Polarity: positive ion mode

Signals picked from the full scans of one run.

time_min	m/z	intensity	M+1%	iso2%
9.23	418.235	7.6e1	-	-
9.25	432.250	1.2e2	-	-
9.27	388.196	7.7e1	-	-
9.28	418.230	8.2e1	-	-
9.35	141.965	8.1e1	-	-
9.40	113.967	8.0e1	-	-
9.46	158.967	1.1e2	-	-
9.86	141.963	7.2e1	-	-
9.95	112.019	7.0e1	-	-
10.10	112.018	6.7e1	-	-
10.31	113.967	7.0e1	11	-
10.37	518.337	1.4e2	37	-
10.44	141.964	7.1e1	-	-
10.49	353.277	1.2e2	24	-
10.49	353.273	1.0e2	28	-
10.60	518.334	1.7e2	-	-
10.69	141.964	6.5e1	-	-
10.87	277.222	8.4e1	-	-
10.95	518.332	7.7e1	-	-
11.00	518.338	8.8e1	-	-
11.04	158.964	7.5e1	-	-
11.07	333.251	1.3e2	25	-
11.16	521.355	7.5e1	-	-
11.19	158.966	7.3e1	-	-
11.27	478.300	1.5e2	-	-
11.35	521.359	1.0e2	-	-
11.37	478.303	1.5e2	-	-
11.40	333.247	1.1e2	-	-
11.42	487.257	7.1e1	-	-
11.42	520.350	3.9e2	30	-
11.42	335.267	7.9e1	-	-
11.50	141.965	6.7e1	-	-
11.56	579.296	6.7e1	-	-
11.64	522.298	6.6e1	-	-
11.70	478.308	8.0e1	-	-
11.74	478.302	8.7e1	-	-
11.76	335.265	7.8e1	-	-
11.77	520.349	1.9e2	-	-
11.77	158.966	6.7e1	-	-
11.98	335.281	8.7e1	-	-
12.08	496.355	1.1e2	-	-
12.09	496.349	1.3e2	28	-
12.22	335.283	6.7e1	-	-
12.37	496.350	9.6e1	-	-
13.46	139.994	7.2e1	-	-
13.50	311.265	1.6e2	-	-
13.71	184.989	7.5e1	-	-
13.82	141.976	6.7e1	-	-
13.84	311.266	1.1e2	-	-
13.99	311.262	1.2e2	-	-
14.05	143.964	6.5e1	-	-
14.27	184.989	7.5e1	-	-
14.42	143.964	7.5e1	-	-
14.43	139.992	9.5e1	-	-
14.55	243.889	7.0e1	-	-
14.57	447.263	8.1e1	-	-
14.57	465.274	7.4e1	-	-
14.61	143.962	7.2e1	-	-
14.62	465.266	7.5e1	-	-
14.67	637.319	7.1e1	-	-
14.67	465.270	7.0e1	-	-
14.83	313.279	6.5e1	-	-
15.15	243.892	1.2e2	-	-
15.15	182.968	7.2e1	-	-
15.16	112.017	4.4e2	-	-
15.16	111.524	1.6e2	-	-
15.16	140.997	9.7e1	-	-
15.17	111.017	8.3e2	-	-
15.17	139.991	2.3e2	-	-
15.17	140.998	8.6e1	-	-
15.19	100.510	2.6e2	-	-
15.20	112.520	1.0e2	-	-
15.20	100.014	7.0e1	-	-
15.21	184.990	1.2e2	-	-
15.21	113.019	9.4e1	-	-
15.23	115.969	6.8e1	-	-
15.25	143.964	1.2e2	-	-
15.31	182.967	6.7e1	-	-
15.35	141.986	1.3e2	-	-
15.41	564.560	7.6e1	-	-
15.42	184.991	1.3e2	-	-
15.44	554.566	6.7e1	-	-
15.52	550.542	7.0e1	-	-
15.52	140.997	6.7e1	-	-
15.52	566.574	6.7e1	-	-
15.57	182.968	6.7e1	-	-
15.58	592.587	7.0e1	-	-
15.58	566.580	7.1e1	-	-
15.61	580.596	6.8e1	-	-
15.63	243.892	9.2e1	-	-
15.63	564.557	8.1e1	-	-
15.64	566.573	7.2e1	-	-
15.67	538.544	8.1e1	-	-
15.68	338.349	3.1e2	29	-
15.69	384.359	1.1e2	-	-
15.70	406.338	1.7e2	-	-
15.70	384.354	1.1e2	-	-
15.70	554.577	6.7e1	-	-
15.71	620.627	7.1e1	-	-
15.75	592.592	8.3e1	-	-
15.75	604.595	7.2e1	-	-
15.76	566.576	9.2e1	-	-
15.78	604.583	6.5e1	-	-
15.79	622.633	8.2e1	-	-
15.81	568.584	8.2e1	-	-
15.82	604.593	7.1e1	-	-
15.82	540.561	6.5e1	-	-
15.83	578.575	9.5e1	-	-
15.83	552.560	8.4e1	-	-
15.86	590.573	7.2e1	-	-
15.86	536.533	6.5e1	-	-
15.86	616.591	6.9e1	-	-
15.86	243.890	6.8e1	-	-
15.87	406.341	6.8e1	-	-
15.88	564.560	8.3e1	59	-
15.91	592.588	9.2e1	-	-
15.91	606.614	7.7e1	-	-
15.91	538.537	7.4e1	-	-
15.91	576.559	8.2e1	-	-
15.91	604.586	7.6e1	-	-
15.92	636.647	7.2e1	-	-
15.94	608.618	7.8e1	-	-
15.94	618.608	7.3e1	-	-
15.95	622.643	7.1e1	-	-
15.95	610.633	6.7e1	-	-
15.96	580.594	9.5e1	-	-
15.96	284.303	8.7e1	-	-
15.96	594.599	8.3e1	-	-
15.97	536.524	6.9e1	-	-
15.97	636.654	6.5e1	-	-
15.97	284.300	1.1e2	-	-
15.97	538.541	7.3e1	-	-
15.97	582.606	6.5e1	-	-
15.98	582.595	7.9e1	-	-
15.98	622.635	7.4e1	-	-
16.00	594.609	8.2e1	-	-
16.00	143.965	6.8e1	-	-
16.01	580.588	8.7e1	-	-
16.02	592.595	9.7e1	-	-
16.02	590.580	7.7e1	-	-
16.02	650.660	7.2e1	-	-
16.02	622.629	6.8e1	-	-
16.03	604.592	8.2e1	-	-
16.04	310.316	3.3e2	-	-
16.04	566.580	9.2e1	-	-
16.05	550.536	7.5e1	-	-
16.06	608.627	7.5e1	-	-
16.07	618.602	6.9e1	-	-
16.08	568.587	7.7e1	-	-
16.09	554.571	8.0e1	-	-
16.09	550.544	7.7e1	-	-
16.09	582.605	7.3e1	-	-
16.09	590.568	6.9e1	-	-
16.10	608.611	8.1e1	-	-
16.11	576.561	7.7e1	-	-
16.12	620.619	7.9e1	-	-
16.12	596.614	6.7e1	-	-
16.13	580.596	9.0e1	-	-
16.13	562.544	7.0e1	-	-
16.15	566.574	8.9e1	-	-
16.15	650.668	6.8e1	-	-
16.17	552.557	8.2e1	-	-
16.17	646.641	6.9e1	-	-
16.17	524.527	6.6e1	-	-
16.18	606.607	9.7e1	52	-
16.18	592.588	9.2e1	-	-
16.18	580.587	8.8e1	56	-
16.19	336.332	1.0e2	-	-
16.19	590.578	7.4e1	-	-
16.20	536.527	7.0e1	-	-
16.21	608.621	9.0e1	-	-
16.21	618.607	7.1e1	-	-
16.24	580.594	8.7e1	-	-
16.24	634.635	7.7e1	-	-
16.24	582.597	7.4e1	-	-
16.25	594.606	8.8e1	-	-
16.25	582.611	7.4e1	-	-
16.26	604.587	8.1e1	-	-
16.26	610.625	6.9e1	-	-
16.28	590.579	7.0e1	-	-
16.29	144.987	8.4e1	-	-
16.30	554.573	7.3e1	-	-
16.30	632.621	7.2e1	-	-
16.34	634.640	7.7e1	-	-
16.35	604.588	8.4e1	-	-
16.35	622.631	7.3e1	-	-
16.37	592.591	9.2e1	-	-
16.37	550.545	7.1e1	-	-
16.38	618.598	7.6e1	-	-
16.41	580.586	9.0e1	-	-
16.42	606.610	8.8e1	-	-
16.43	576.553	7.1e1	-	-
16.44	620.617	9.5e1	-	-
16.44	636.645	7.8e1	-	-
16.44	610.620	6.8e1	-	-
16.44	624.646	6.5e1	-	-
16.50	144.986	8.1e1	-	-
16.52	578.575	6.9e1	-	-
16.52	648.638	6.6e1	-	-
16.53	662.660	7.0e1	-	-
16.54	582.593	7.3e1	-	-
16.55	648.656	6.9e1	-	-
16.57	622.630	8.0e1	-	-
16.57	618.609	7.5e1	-	-
16.57	636.645	6.5e1	-	-
16.57	590.571	8.6e1	-	-
16.57	578.565	7.2e1	-	-
16.57	620.624	7.1e1	-	-
16.57	564.567	6.6e1	-	-
16.61	101.073	1.7e2	-	-
16.62	632.612	7.5e1	-	-
16.62	552.557	7.0e1	-	-
16.62	564.557	6.7e1	-	-
16.62	596.614	6.6e1	-	-
16.63	618.598	7.6e1	-	-
16.65	594.611	7.7e1	-	-
16.65	580.585	7.1e1	-	-
16.65	578.576	6.6e1	-	-
16.67	413.273	9.7e2	29	-
16.67	803.559	2.1e2	48	-
16.67	436.352	9.9e1	-	-
16.67	279.165	8.8e1	-	-
16.67	429.251	7.4e1	-	-
16.67	167.039	7.1e1	-	-
16.68	391.290	6.8e2	29	-
16.68	149.027	1.9e2	13	-
16.68	552.554	6.5e1	-	-
16.70	371.322	8.7e1	-	-
16.70	394.311	7.5e1	-	-
16.72	608.614	8.2e1	-	-
16.73	622.639	7.6e1	-	-
16.74	566.569	8.0e1	-	-
16.75	634.633	8.7e1	-	-
16.76	606.595	8.0e1	-	-
16.76	568.580	6.9e1	-	-
16.76	564.549	6.8e1	-	-
16.77	622.632	7.0e1	-	-
16.79	391.297	1.3e2	-	-
16.80	618.607	7.9e1	-	-
16.80	538.535	6.6e1	-	-
16.83	634.631	8.4e1	61	-
16.84	630.595	6.6e1	-	-
16.85	648.649	7.4e1	-	-
16.85	536.177	6.5e1	-	-
16.85	578.569	7.4e1	-	-
16.85	552.552	6.6e1	-	-
16.87	606.606	8.6e1	-	-
16.90	610.627	8.1e1	-	-
16.90	596.614	6.9e1	-	-
16.90	638.652	7.1e1	-	-
16.90	646.623	6.6e1	-	-
16.92	576.558	6.6e1	-	-
16.93	582.599	7.1e1	-	-
16.94	618.604	7.2e1	-	-
16.96	593.578	6.7e1	-	-
16.96	607.606	6.8e1	-	-
16.96	662.658	6.6e1	68	-
16.97	646.633	7.3e1	-	-
17.01	338.322	2.4e3	-	-
17.01	339.345	1.3e3	-	-
17.01	675.687	3.0e2	64	-
17.01	250.182	2.7e2	20	-
17.01	321.321	2.4e2	-	-
17.01	340.361	1.7e2	-	-
17.01	338.873	9.3e1	-	-
17.02	312.336	8.9e1	-	-
17.02	660.653	6.7e1	-	-
17.03	406.335	8.8e1	-	-
17.03	678.681	7.2e1	-	-
17.04	650.662	9.1e1	-	-
17.04	562.545	6.7e1	-	-
17.05	602.576	7.3e1	-	-
17.05	688.673	7.3e1	-	-
17.06	564.556	8.5e1	-	-
17.06	664.669	8.1e1	62	-
17.07	678.696	7.8e1	-	-
17.07	576.550	7.8e1	-	-
17.07	651.665	7.1e1	-	-
17.07	692.702	6.8e1	-	-
17.07	661.634	6.7e1	-	-
17.07	594.601	1.1e2	59	-
17.07	580.585	1.1e2	-	-
17.07	592.588	1.0e2	-	-
17.07	622.629	9.7e1	-	-
17.07	565.554	6.9e1	-	-
17.08	144.985	7.8e1	-	-
17.08	591.574	7.5e1	-	-
17.08	674.654	7.5e1	-	-
17.08	680.685	7.2e1	-	-
17.09	581.587	7.6e1	-	-
17.10	660.643	9.0e1	-	-
17.10	562.538	7.1e1	-	-
17.10	631.603	6.8e1	-	-
17.10	633.620	6.8e1	-	-
17.11	594.606	1.2e2	-	-
17.11	580.592	1.1e2	-	-
17.11	578.569	1.1e2	-	-
17.11	582.604	9.3e1	-	-
17.11	664.679	9.0e1	-	-
17.12	678.682	8.3e1	-	-
17.12	644.623	7.9e1	-	-
17.12	624.651	7.7e1	52	-
17.12	568.584	8.5e1	41	-
17.12	567.574	6.7e1	-	-
17.13	634.633	1.1e2	-	-
17.13	564.551	9.1e1	-	-
17.13	646.624	8.7e1	-	-
17.14	606.601	1.2e2	-	-
17.14	637.636	7.7e1	-	-
17.14	621.622	7.6e1	-	-
17.14	700.665	6.8e1	-	-
17.15	658.628	7.6e1	-	-
17.16	674.668	7.2e1	-	-
17.17	708.526	7.7e2	46	-
17.17	666.677	8.0e1	-	-
17.18	750.537	1.5e3	52	15
17.18	764.549	7.5e2	45	14
17.18	685.452	5.2e2	45	14
17.18	763.534	4.2e2	-	-
17.18	742.510	2.5e2	54	-
17.18	736.560	1.2e2	59	26
17.18	662.666	9.0e1	-	-
17.18	610.633	9.0e1	-	-
17.18	748.558	7.0e1	-	-
17.18	663.676	6.9e1	-	-
17.19	663.470	4.7e2	42	-
17.19	694.510	2.9e2	50	15
17.19	747.543	1.4e2	-	-
17.19	564.558	9.3e1	-	-
17.19	596.619	9.0e1	-	-
17.19	605.581	8.2e1	-	-
17.19	609.617	6.6e1	-	-
17.20	576.561	7.9e1	-	-
17.20	579.574	7.8e1	-	-
17.20	591.576	6.8e1	-	-
17.21	650.655	1.1e2	-	-
17.21	658.619	7.2e1	-	-
17.21	588.557	7.1e1	-	-
17.22	608.619	1.2e2	-	-
17.22	632.616	1.1e2	-	-
17.22	618.603	1.1e2	-	-
17.22	633.630	7.1e1	-	-
17.22	614.553	6.8e1	-	-
17.22	595.598	6.7e1	-	-
17.23	578.574	1.1e2	-	-
17.23	616.589	8.1e1	-	-
17.24	619.603	7.6e1	-	-
17.25	622.633	1.2e2	-	-
17.25	638.649	1.0e2	-	-
17.25	637.633	6.5e1	-	-
17.26	630.609	8.6e1	-	-
17.26	538.547	7.7e1	-	-
17.26	672.648	6.5e1	-	-
17.27	601.553	6.8e1	-	-
17.28	664.666	9.3e1	-	-
17.28	536.525	6.7e1	-	-
17.28	593.585	7.7e1	-	-
17.28	575.537	6.6e1	-	-
17.29	636.648	1.1e2	-	-
17.29	660.651	8.4e1	-	-
17.30	610.622	1.0e2	-	-
17.30	646.637	9.3e1	-	-
17.30	577.554	7.1e1	-	-
17.30	631.591	6.5e1	-	-
17.31	674.658	8.6e1	57	-
17.31	554.568	8.5e1	-	-
17.32	690.686	7.3e1	-	-
17.33	616.582	7.4e1	-	-
17.34	633.617	7.4e1	-	-
17.34	658.637	6.8e1	-	-
17.34	565.558	6.7e1	-	-
17.34	338.353	1.1e2	-	-
17.34	648.650	1.1e2	-	-
17.34	596.612	9.2e1	-	-
17.35	620.619	1.2e2	-	-
17.35	552.557	9.6e1	-	-
17.35	623.627	7.5e1	-	-
17.36	621.618	7.9e1	-	-
17.36	538.538	7.8e1	-	-
17.36	605.578	7.5e1	-	-
17.36	635.628	7.1e1	-	-
17.36	602.565	6.9e1	-	-
17.37	650.664	9.8e1	-	-
17.38	678.679	9.2e1	-	-
17.38	624.642	9.1e1	-	-
17.39	619.593	7.9e1	-	-
17.39	562.542	7.4e1	-	-
17.39	616.594	7.3e1	-	-
17.39	590.573	1.0e2	-	-
17.39	630.601	8.7e1	-	-
17.39	564.563	7.7e1	-	-
17.40	633.625	7.9e1	-	-
17.40	658.625	7.4e1	-	-
17.41	608.624	1.2e2	-	-
17.41	620.620	1.2e2	-	-
17.41	676.680	8.6e1	62	-
17.41	595.607	6.9e1	-	-
17.42	634.634	1.2e2	-	-
17.42	566.570	1.0e2	-	-
17.42	607.604	8.9e1	-	-
